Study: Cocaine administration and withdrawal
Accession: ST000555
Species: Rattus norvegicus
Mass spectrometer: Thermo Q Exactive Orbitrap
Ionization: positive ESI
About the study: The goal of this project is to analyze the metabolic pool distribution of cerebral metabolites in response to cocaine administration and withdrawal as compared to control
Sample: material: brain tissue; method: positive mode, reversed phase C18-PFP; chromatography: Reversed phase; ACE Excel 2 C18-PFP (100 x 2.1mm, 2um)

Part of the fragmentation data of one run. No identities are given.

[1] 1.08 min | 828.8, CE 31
289.2	178
325.1	301
402.2	143
486.2	641
486.9	999
504.0	79
613.1	145
648.6	472
661.1	67
666.7	387
711.4	75
793.0	195
810.2	257

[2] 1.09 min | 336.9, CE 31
169.2	999

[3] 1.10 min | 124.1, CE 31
68.3	14
78.0	19
80.2	33
81.1	29
82.2	16
95.1	17
97.1	24
106.2	22
107.0	34
124.1	999

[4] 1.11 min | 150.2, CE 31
104.1	337
133.1	999
134.1	24

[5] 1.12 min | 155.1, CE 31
56.1	12
102.2	13
107.1	85
108.1	270
109.1	300
136.2	76
137.1	999
138.1	919

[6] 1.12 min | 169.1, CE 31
107.2	10
123.2	20
124.1	25
126.1	66
141.0	999
142.1	39
151.0	162
152.0	248
153.0	14
169.1	32

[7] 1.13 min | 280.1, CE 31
262.1	999

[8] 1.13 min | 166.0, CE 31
131.1	23
149.0	999

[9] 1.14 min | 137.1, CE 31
64.1	66
65.1	29
73.1	155
80.9	32
84.9	37
91.2	34
93.5	38
94.2	48
99.7	43
101.2	79
110.2	57
118.5	30
119.1	304
137.2	999

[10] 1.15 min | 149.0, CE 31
73.2	18
86.2	24
88.2	47
101.0	12
102.1	286
103.2	70
105.1	15
107.1	16
120.1	15
121.2	70
122.2	15
130.1	705
131.0	999
132.2	26

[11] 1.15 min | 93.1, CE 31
57.1	121
75.1	999

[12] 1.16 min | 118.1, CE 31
72.1	999
100.2	11

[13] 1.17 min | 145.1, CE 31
85.1	999
86.1	71
99.1	47
103.2	47
127.1	534

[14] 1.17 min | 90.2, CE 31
60.5	86
61.8	999
72.1	971
73.2	134
90.0	28

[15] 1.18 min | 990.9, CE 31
324.4	221
325.1	110
486.5	999
557.7	117
648.2	342
766.2	740
767.0	148
810.6	452
826.4	203

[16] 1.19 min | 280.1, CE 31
221.2	44
234.1	12
262.1	999

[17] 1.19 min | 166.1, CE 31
120.1	68
123.1	24
124.1	24
131.1	28
133.0	15
137.2	11
138.1	31
147.1	21
148.9	999
150.1	12
166.0	19

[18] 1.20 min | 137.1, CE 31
81.2	253
90.2	92
91.1	64
93.2	47
94.4	53
95.2	124
100.1	226
101.1	85
108.3	69
109.3	62
110.1	39
118.1	54
119.1	276
137.1	999

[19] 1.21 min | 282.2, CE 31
150.1	999
151.1	17
263.1	29

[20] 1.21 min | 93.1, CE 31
57.1	120
75.1	999

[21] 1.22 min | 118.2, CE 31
72.1	999

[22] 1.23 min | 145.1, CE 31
84.3	76
85.1	999
86.1	63
98.2	10
99.2	40
103.1	45
127.1	514

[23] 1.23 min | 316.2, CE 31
91.2	16
119.1	31
137.1	999
154.1	939
280.2	26
298.2	119

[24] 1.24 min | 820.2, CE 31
442.2	150
486.4	308
495.4	140
567.7	151
648.9	999
657.9	178
665.9	152
667.0	128
711.1	154
729.1	132
738.6	421
766.8	111
770.3	236
787.5	108

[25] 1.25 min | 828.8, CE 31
325.1	398
485.9	129
486.6	999
571.0	110
610.6	115
611.3	113
648.2	120
648.9	519
671.7	147
678.0	106
729.7	203
738.2	143
783.7	114
810.6	371

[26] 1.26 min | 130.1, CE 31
84.1	999
85.1	12
102.2	21

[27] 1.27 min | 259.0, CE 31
84.1	12
110.1	236
127.1	881
130.1	999
153.0	45
169.1	32
205.1	28
223.1	33
241.0	59
242.1	69

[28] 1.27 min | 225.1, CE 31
208.2	999

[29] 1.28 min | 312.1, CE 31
276.1	43
294.1	999

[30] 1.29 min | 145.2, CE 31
85.1	999
86.2	63
99.2	33
103.1	48
127.1	476

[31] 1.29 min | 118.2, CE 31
72.1	999
100.1	41

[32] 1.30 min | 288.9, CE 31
152.2	30
156.1	19
199.1	23
223.1	999
224.2	102

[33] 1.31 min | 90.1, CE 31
57.1	28
58.7	19
60.7	104
61.8	877
62.6	11
71.1	12
72.1	999
73.1	73
90.1	19

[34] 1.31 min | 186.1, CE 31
139.3	22
140.1	244
168.4	96
169.1	999
170.2	35

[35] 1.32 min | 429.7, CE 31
162.2	63
286.3	55
294.1	68
317.2	51
341.1	999
342.1	58
353.2	174
370.3	82
371.0	68
385.3	61
387.2	97
401.1	80
411.1	108
412.8	196

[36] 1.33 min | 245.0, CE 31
113.2	999

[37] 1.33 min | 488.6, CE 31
164.1	999
165.1	43
245.0	56
326.1	310
327.2	74
359.5	22
365.8	22
367.0	24
402.3	23
441.6	25
444.3	37
469.0	182
470.1	122
471.1	57

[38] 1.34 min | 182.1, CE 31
133.1	30
134.2	55
135.2	29
136.1	224
138.1	64
158.2	32
163.1	87
165.0	999
166.1	10

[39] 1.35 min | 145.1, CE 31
85.1	999
86.2	66
99.1	28
103.2	45
127.1	447

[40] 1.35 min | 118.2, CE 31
58.1	21
72.1	999
76.1	31
100.1	748
101.1	10

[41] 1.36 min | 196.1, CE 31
150.1	19
164.0	34
178.0	999
179.1	59
196.1	268

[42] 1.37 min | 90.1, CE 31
58.3	33
60.0	31
61.4	462
62.1	706
62.7	11
72.1	999
73.1	39
90.2	39

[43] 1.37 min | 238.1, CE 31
178.1	44
192.1	90
193.4	18
194.1	243
195.2	23
202.1	25
220.1	999
221.1	91

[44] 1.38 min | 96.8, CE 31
55.2	575
56.2	87
68.1	414
69.2	993
70.2	155
79.1	999
97.2	113

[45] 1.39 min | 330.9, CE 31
137.2	999

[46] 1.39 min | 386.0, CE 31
134.1	54
137.1	13
232.1	22
250.1	999

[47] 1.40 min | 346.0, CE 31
135.1	11
152.2	999

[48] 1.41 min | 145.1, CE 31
85.1	999
86.1	63
99.2	20
103.1	43
127.1	419

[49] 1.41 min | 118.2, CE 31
72.1	999
100.1	20

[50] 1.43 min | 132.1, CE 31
86.2	999

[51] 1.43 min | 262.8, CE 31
86.2	40
132.1	999
173.0	88
178.2	15
187.1	72
205.0	23
213.0	26
217.1	37
230.3	16
231.0	196
235.2	21
244.2	28
245.2	76
249.0	29

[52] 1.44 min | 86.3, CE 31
69.1	999
86.2	22

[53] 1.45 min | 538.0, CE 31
227.1	18
245.0	999
406.1	83
406.9	411
529.0	17

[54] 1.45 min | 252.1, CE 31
136.1	357
137.1	28
162.1	321
163.2	30
188.1	83
192.1	129
193.2	16
206.1	579
207.2	51
234.1	999
235.1	109

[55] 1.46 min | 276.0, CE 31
120.2	14
145.1	322
157.2	14
258.1	999

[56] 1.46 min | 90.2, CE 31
61.3	625
62.1	718
72.1	999
73.2	111

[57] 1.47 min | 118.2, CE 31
72.1	999

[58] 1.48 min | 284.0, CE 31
152.2	999

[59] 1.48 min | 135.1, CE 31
89.2	999

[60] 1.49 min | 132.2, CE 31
86.2	999

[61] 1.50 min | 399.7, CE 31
236.2	345
271.2	344
311.1	280
319.3	290
328.3	437
338.3	415
355.8	999
367.7	339
370.4	774
371.1	318
381.7	685
382.4	474
383.2	588
384.4	283

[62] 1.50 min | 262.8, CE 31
132.0	303
148.1	317
149.1	304
152.1	139
173.0	193
187.2	223
204.1	999
205.2	194
215.9	615
217.0	300
218.0	302
230.8	461
243.9	479
245.0	277

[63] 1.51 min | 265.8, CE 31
131.0	74
132.1	253
134.1	40
135.2	117
180.2	137
191.1	999
192.1	150
219.0	228
220.2	75
233.9	41
237.2	60
247.1	161
248.2	119
250.9	293

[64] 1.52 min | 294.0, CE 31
248.1	11
276.2	999

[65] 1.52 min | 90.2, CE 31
60.1	69
60.9	45
62.0	608
72.1	999
73.3	72

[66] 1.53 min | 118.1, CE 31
72.1	999

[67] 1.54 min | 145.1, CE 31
85.1	999
86.2	63
98.1	11
99.1	42
103.1	47
127.1	527

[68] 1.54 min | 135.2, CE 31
89.3	999

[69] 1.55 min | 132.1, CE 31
86.3	999

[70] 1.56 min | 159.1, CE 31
99.1	999
100.1	638
117.1	120
141.0	235

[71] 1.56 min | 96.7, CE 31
53.3	72
55.1	157
67.1	96
69.2	999
78.0	45
79.0	557
96.9	136

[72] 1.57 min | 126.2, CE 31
109.1	999

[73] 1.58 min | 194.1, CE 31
152.1	999

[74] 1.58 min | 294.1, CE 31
276.2	999

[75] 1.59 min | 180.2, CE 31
110.1	234
133.1	260
134.1	381
135.1	366
136.4	55
137.1	999
138.2	325
151.1	63
152.2	112
162.1	548
163.1	505
164.4	49
165.2	90
180.1	711

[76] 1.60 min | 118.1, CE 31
72.2	999

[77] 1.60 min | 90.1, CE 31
59.2	30
60.6	135
61.3	160
62.0	805
72.1	999
73.2	32
90.1	29

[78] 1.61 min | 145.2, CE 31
85.1	999
86.1	65
99.1	34
103.1	51
127.1	472

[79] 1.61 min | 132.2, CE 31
86.1	999

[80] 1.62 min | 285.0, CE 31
153.2	999

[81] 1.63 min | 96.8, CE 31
55.2	118
67.2	183
68.1	36
69.1	999
79.2	293
97.1	86

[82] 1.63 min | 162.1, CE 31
90.1	133
116.1	375
144.0	999

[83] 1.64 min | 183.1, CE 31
105.1	13
109.2	12
126.1	47
134.2	20
135.1	34
136.1	15
140.1	15
152.1	23
155.0	999
156.1	64
164.2	16
165.2	53
166.1	21
183.1	26

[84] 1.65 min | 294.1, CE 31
183.2	16
210.2	91
247.1	14
275.3	34
276.2	999

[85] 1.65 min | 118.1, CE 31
72.1	999

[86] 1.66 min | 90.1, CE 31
55.9	13
58.2	17
59.1	13
60.0	80
61.4	388
62.2	633
72.1	999
73.2	39
90.1	15

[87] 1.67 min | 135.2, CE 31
89.2	999
107.1	30
117.1	13

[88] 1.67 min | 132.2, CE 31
86.1	999

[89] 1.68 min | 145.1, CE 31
85.1	999
86.1	58
99.2	34
103.2	44
127.0	486

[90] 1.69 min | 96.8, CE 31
55.2	349
68.0	81
69.1	999
79.4	67

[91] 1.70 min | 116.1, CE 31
70.1	999
84.2	47
87.1	33
88.1	28
97.0	30
98.1	22
116.2	17
